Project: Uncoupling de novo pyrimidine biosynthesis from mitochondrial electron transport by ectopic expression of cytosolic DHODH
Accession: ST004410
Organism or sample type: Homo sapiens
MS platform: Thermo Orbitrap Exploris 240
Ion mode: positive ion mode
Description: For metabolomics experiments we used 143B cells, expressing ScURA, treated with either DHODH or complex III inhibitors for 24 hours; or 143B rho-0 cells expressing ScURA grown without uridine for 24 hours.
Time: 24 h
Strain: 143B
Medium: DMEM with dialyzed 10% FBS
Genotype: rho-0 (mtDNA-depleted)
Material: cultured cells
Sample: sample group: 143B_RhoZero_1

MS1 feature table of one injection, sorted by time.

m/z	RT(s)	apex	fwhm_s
167.163	336	7.4e4	7
171.033	336	5.7e4	12
127.134	336	1.5e5	12
72.079	336	1.0e5	9
319.055	336	8.8e4	26
159.113	336	7.2e4	16
248.124	336	5.3e4	21
257.124	336	5.2e4	22
125.130	337	7.4e5	14
364.268	337	3.6e5	14
761.589	337	3.5e5	21
130.086	337	1.8e5	16
79.125	337	1.7e5	11
214.099	337	1.5e5	27
213.095	337	1.2e5	23
257.074	337	1.0e5	11
808.585	337	1.0e5	19
810.601	337	5.6e4	19
772.622	337	4.8e4	9
62.098	338	7.8e4	14
107.967	338	5.2e4	26
126.134	339	3.2e5	7
212.090	339	1.7e5	22
782.124	339	7.5e4	10
185.165	339	6.3e4	26
131.082	339	6.3e4	44
321.117	339	5.6e4	13
86.060	340	2.9e5	199
170.100	340	1.7e5	17
196.080	340	1.2e5	26
260.197	340	1.1e5	18
244.118	340	6.5e4	66
228.123	340	5.7e4	16
419.336	340	5.7e4	17
212.088	341	1.4e5	35
381.188	341	7.1e4	7
220.118	342	9.0e4	8
288.203	344	3.7e5	21
171.149	345	5.3e5	5
223.180	345	5.7e4	19
195.123	346	4.5e5	6
335.985	346	5.5e4	20
166.072	347	6.7e4	26
124.897	348	5.1e4	17
337.983	348	5.0e4	22
107.967	348	4.9e4	8
171.149	349	5.4e5	7
396.332	350	9.9e4	272
90.091	350	5.0e5	4
146.165	351	1.9e5	53
282.120	351	1.4e5	16
85.076	352	1.0e5	12
169.017	352	9.3e4	16
428.239	352	5.6e4	12
116.076	353	3.2e5	5
387.180	353	1.5e5	12
157.097	353	1.1e5	16
498.281	353	8.8e4	11
117.068	354	7.3e5	13
236.073	354	1.8e5	18
355.206	354	7.6e4	12
384.144	354	5.8e4	11
174.112	354	5.6e4	34
355.024	354	5.0e4	7
118.075	355	9.0e5	14
160.034	355	5.3e5	14
226.926	355	1.3e5	11
154.026	355	1.2e5	14
368.167	355	7.7e4	8
71.062	355	6.6e4	7
536.165	355	5.9e4	20
197.154	355	5.8e4	13
119.070	355	5.5e4	74
309.036	355	5.5e4	14
347.095	355	5.0e4	20
283.132	355	4.9e4	5
138.053	356	5.2e5	13
195.123	356	5.1e5	9
231.134	356	3.3e5	11
253.116	356	3.3e5	9
275.098	356	1.1e5	9
150.112	356	8.5e4	18
333.056	356	8.3e4	13
778.517	356	7.4e4	11
258.011	356	7.4e4	11
372.223	356	6.8e4	31
446.168	356	6.5e4	4
506.348	356	5.9e4	11
402.117	356	5.9e4	7
483.230	356	5.7e4	7
342.212	356	5.3e4	53
116.075	357	4.3e5	7
309.148	357	3.0e5	14
116.054	357	2.0e5	15
378.285	357	6.6e4	155
68.049	357	5.8e4	16
170.117	357	4.9e4	22
404.207	358	1.6e5	9
297.080	358	9.6e4	17
240.144	359	7.5e4	8
409.270	359	5.4e4	19
354.202	360	3.0e5	19
371.122	360	1.1e5	20
104.107	360	9.6e4	25
365.106	360	8.7e4	53
373.075	360	6.7e4	15
179.064	360	5.7e4	100
116.075	361	4.2e5	13
407.099	361	1.0e5	16
306.081	361	7.6e4	7
400.115	361	5.3e4	11
130.159	362	3.7e5	20
378.133	362	1.8e5	10
429.081	362	6.9e4	13
401.195	362	4.9e4	9
292.036	363	2.8e5	20
294.033	363	1.2e5	8
349.994	363	9.5e4	10
351.991	363	6.7e4	7
213.101	363	6.4e4	12
575.130	363	1.2e5	9
354.036	364	1.1e5	22
327.191	364	7.4e4	7
195.123	365	4.6e5	8
212.090	365	2.3e5	9
284.099	365	1.8e5	10
220.118	365	1.1e5	5
212.086	365	8.7e4	14
345.003	365	8.0e4	15
82.945	365	7.8e4	25
150.058	365	6.8e4	12
291.999	365	5.1e4	9
147.076	366	6.9e4	10
432.023	366	5.0e4	20
189.123	367	2.7e5	13
220.935	367	1.2e5	26
245.186	367	1.2e5	14
142.948	367	8.3e4	23
410.041	367	7.1e4	26
157.988	367	5.5e4	32
152.057	367	5.3e4	9
364.117	368	3.6e5	8
240.143	368	1.5e5	34
198.953	368	1.5e5	47
182.074	368	1.3e5	14
136.076	369	9.4e5	6
177.043	369	7.5e5	5
171.149	369	5.3e5	8
241.180	369	5.7e4	41
199.108	370	6.3e4	16
190.107	371	9.6e5	11
182.075	371	3.2e5	6
212.088	372	2.6e5	17
213.095	372	2.2e5	33
80.948	372	1.6e5	34
224.059	372	1.6e5	13
105.074	372	1.3e5	24
786.165	372	1.1e5	12
284.004	372	1.1e5	17
437.133	372	9.3e4	13
217.107	372	9.0e4	27
186.076	372	6.6e4	19
403.230	372	5.1e4	15
79.230	373	1.4e5	8
213.092	373	9.6e4	27
346.004	373	6.6e4	15
242.019	373	5.9e4	14
95.060	373	5.2e4	15
487.060	373	5.2e4	13
131.081	374	6.0e4	30
196.060	374	5.8e4	18
185.128	374	5.7e4	36
338.342	374	5.3e4	29
356.192	374	5.1e4	81
226.045	375	8.6e5	15
363.155	375	9.5e4	7
269.247	375	5.6e4	33
393.169	375	5.0e4	14
182.076	376	4.0e5	14
204.063	376	3.0e5	15
79.452	376	1.4e5	9
343.234	376	1.1e5	12
124.047	376	9.1e4	11
78.786	376	7.4e4	9
91.054	376	6.9e4	14
183.101	376	6.3e4	17
206.081	376	5.8e4	13
95.049	376	5.4e4	17
162.112	376	9.9e5	13
147.044	376	8.3e5	7
429.101	376	1.7e5	13
684.203	376	8.0e4	41
333.169	376	6.8e4	7
347.095	376	5.8e4	9
194.045	376	5.5e4	17
366.549	376	4.9e4	10
119.049	377	4.3e5	15
184.085	377	3.0e5	16
342.140	377	2.6e5	12
223.108	377	9.9e4	15
